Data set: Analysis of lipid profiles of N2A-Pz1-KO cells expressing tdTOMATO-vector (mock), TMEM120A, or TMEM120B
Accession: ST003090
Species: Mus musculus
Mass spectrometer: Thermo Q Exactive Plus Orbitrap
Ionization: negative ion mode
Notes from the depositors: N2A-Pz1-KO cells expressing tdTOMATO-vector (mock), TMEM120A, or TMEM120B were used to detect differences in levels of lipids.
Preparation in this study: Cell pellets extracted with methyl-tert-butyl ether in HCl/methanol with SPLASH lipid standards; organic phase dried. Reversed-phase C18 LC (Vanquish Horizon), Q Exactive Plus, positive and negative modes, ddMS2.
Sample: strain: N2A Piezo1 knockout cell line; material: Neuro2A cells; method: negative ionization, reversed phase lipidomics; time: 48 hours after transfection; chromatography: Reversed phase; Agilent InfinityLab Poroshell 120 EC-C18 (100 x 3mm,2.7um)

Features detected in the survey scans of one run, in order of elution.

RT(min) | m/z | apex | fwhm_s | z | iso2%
15.68 | 792.7473 | 6.2e4 | 11 | 1 | -
15.70 | 818.7628 | 4.3e5 | 11 | 1 | 21
15.71 | 648.6746 | 1.5e5 | 15 | 1 | -
15.72 | 659.6711 | 2.7e5 | 14 | 1 | -
15.72 | 844.7804 | 2.2e5 | 11 | 1 | 23
15.72 | 645.6556 | 1.4e5 | 14 | 1 | -
15.72 | 559.5461 | 8.9e4 | 12 | - | -
15.72 | 862.7908 | 8.6e4 | 15 | - | -
15.72 | 631.6400 | 6.6e4 | 28 | - | -
15.74 | 776.6182 | 1.1e5 | 60 | - | -
15.75 | 661.6869 | 5.2e5 | 15 | 1 | 14
15.75 | 647.6714 | 3.0e5 | 16 | - | -
15.75 | 779.6797 | 6.2e4 | 12 | 1 | -
15.77 | 927.9502 | 9.1e4 | 10 | - | -
15.77 | 989.8029 | 8.7e4 | 15 | - | -
15.77 | 827.7358 | 6.6e4 | 12 | - | -
15.77 | 735.5732 | 6.4e4 | 10 | 1 | -
15.78 | 991.7741 | 6.9e4 | 20 | - | -
15.78 | 729.6773 | 6.2e4 | 13 | 1 | -
15.79 | 701.5140 | 6.1e4 | 53 | - | -
15.79 | 1102.8462 | 6.1e4 | 17 | - | -
15.81 | 1017.7886 | 1.3e5 | 17 | 1 | -
15.81 | 794.7633 | 9.2e4 | 11 | 1 | -
15.81 | 744.6366 | 6.5e4 | 8 | - | -
15.82 | 775.6155 | 1.9e5 | 59 | - | -
15.82 | 257.2398 | 1.3e5 | 6 | - | -
15.82 | 1016.7862 | 7.9e4 | 18 | - | -
15.82 | 1076.8310 | 7.4e4 | 15 | - | -
15.82 | 1122.8331 | 7.2e4 | 17 | 1 | -
15.82 | 1096.8181 | 7.0e4 | 17 | - | -
15.83 | 1040.8292 | 6.5e5 | 18 | 1 | -
15.83 | 829.6946 | 8.1e4 | 10 | 1 | -
15.83 | 796.6695 | 6.2e4 | 11 | - | -
15.84 | 743.6336 | 1.2e5 | 10 | - | -
15.86 | 282.2520 | 1.3e5 | 307 | - | -
15.86 | 769.6513 | 7.8e4 | 10 | - | -
15.86 | 255.2261 | 7.1e4 | 16 | - | -
15.87 | 1066.8469 | 1.2e5 | 20 | 1 | -
15.87 | 770.6543 | 1.2e5 | 10 | 1 | -
15.87 | 1043.8043 | 9.7e4 | 20 | - | -
15.88 | 675.7041 | 1.7e5 | 24 | 1 | -
15.88 | 1113.5997 | 1.5e5 | 10 | 1 | -
15.90 | 819.7103 | 1.6e5 | 11 | 1 | -
15.90 | 725.6677 | 1.0e5 | 10 | 1 | 32
15.92 | 257.2399 | 1.5e5 | 8 | - | -
15.94 | 561.5617 | 2.3e5 | 11 | - | -
15.94 | 283.2574 | 6.3e4 | 6 | - | -
15.95 | 846.7959 | 3.4e5 | 11 | 1 | 22
15.95 | 807.8198 | 6.7e4 | 15 | 1 | -
15.96 | 897.7795 | 1.2e5 | 12 | 1 | -
15.96 | 1213.5907 | 6.1e4 | 9 | 1 | -
15.99 | 562.5651 | 9.2e4 | 10 | - | -
15.99 | 687.7038 | 8.6e4 | 19 | 1 | -
16.00 | 937.7736 | 3.1e5 | 13 | 1 | 20
16.00 | 923.7948 | 1.4e5 | 13 | 1 | -
16.00 | 872.8112 | 8.2e4 | 12 | 1 | -
16.02 | 1042.8445 | 4.0e5 | 20 | - | -
16.02 | 701.7194 | 1.4e5 | 16 | 1 | -
16.02 | 1046.8217 | 6.4e4 | 18 | - | -
16.03 | 703.7352 | 3.4e5 | 16 | - | -
16.03 | 689.7198 | 1.9e5 | 18 | 1 | -
16.04 | 949.8125 | 6.3e4 | 11 | 1 | -
16.05 | 1043.8481 | 2.8e5 | 18 | - | -
16.06 | 704.7385 | 1.6e5 | 15 | 1 | -
16.06 | 1072.8404 | 6.2e4 | 14 | - | -
16.08 | 292.0251 | 1.5e5 | 430 | - | -
16.08 | 1044.8160 | 7.6e4 | 18 | - | -
16.09 | 1044.8506 | 1.0e5 | 16 | - | -
16.09 | 1150.8634 | 6.1e4 | 23 | - | -
16.11 | 795.7108 | 1.9e5 | 11 | 1 | 17
16.11 | 1045.8191 | 1.1e5 | 17 | - | -
16.11 | 255.2264 | 6.9e4 | 24 | - | -
16.12 | 718.7538 | 6.3e4 | 30 | - | -
16.13 | 1068.8625 | 5.4e5 | 19 | 1 | 29
16.13 | 821.7259 | 3.9e5 | 11 | 1 | 18
16.13 | 1053.8879 | 1.7e5 | 12 | 1 | -
16.13 | 263.0353 | 9.0e4 | 180 | - | -
16.13 | 1071.8372 | 8.3e4 | 20 | - | -
16.13 | 1094.8776 | 7.3e4 | 19 | 1 | -
16.13 | 1130.8763 | 6.7e4 | 16 | - | -
16.16 | 340.2032 | 1.6e5 | 437 | - | -
16.17 | 717.7505 | 1.2e5 | 26 | - | -
16.17 | 286.0391 | 6.0e4 | 24 | - | -
16.19 | 847.7434 | 1.8e5 | 11 | 1 | 15
16.19 | 283.2561 | 7.2e4 | 9 | - | -
16.22 | 874.8267 | 1.0e5 | 10 | 1 | -
16.24 | 925.8102 | 2.3e5 | 12 | 1 | 28
16.24 | 942.7664 | 6.5e4 | 15 | 1 | -
16.26 | 298.1563 | 9.2e4 | 412 | - | -
16.26 | 928.7848 | 6.7e4 | 10 | 1 | -
16.27 | 968.7815 | 1.1e5 | 13 | 1 | -
16.27 | 1027.8210 | 6.1e4 | 14 | 1 | -
16.28 | 900.8420 | 1.1e5 | 11 | - | -
16.29 | 951.8279 | 2.7e5 | 10 | - | -
16.29 | 926.8567 | 1.3e5 | 9 | 1 | 27
16.30 | 941.7630 | 9.6e4 | 12 | - | -
16.32 | 283.2563 | 7.4e4 | 12 | - | -
16.33 | 952.8313 | 1.6e5 | 11 | - | -
16.33 | 1071.8813 | 7.7e4 | 22 | - | -
16.34 | 743.7657 | 1.1e5 | 19 | 1 | -
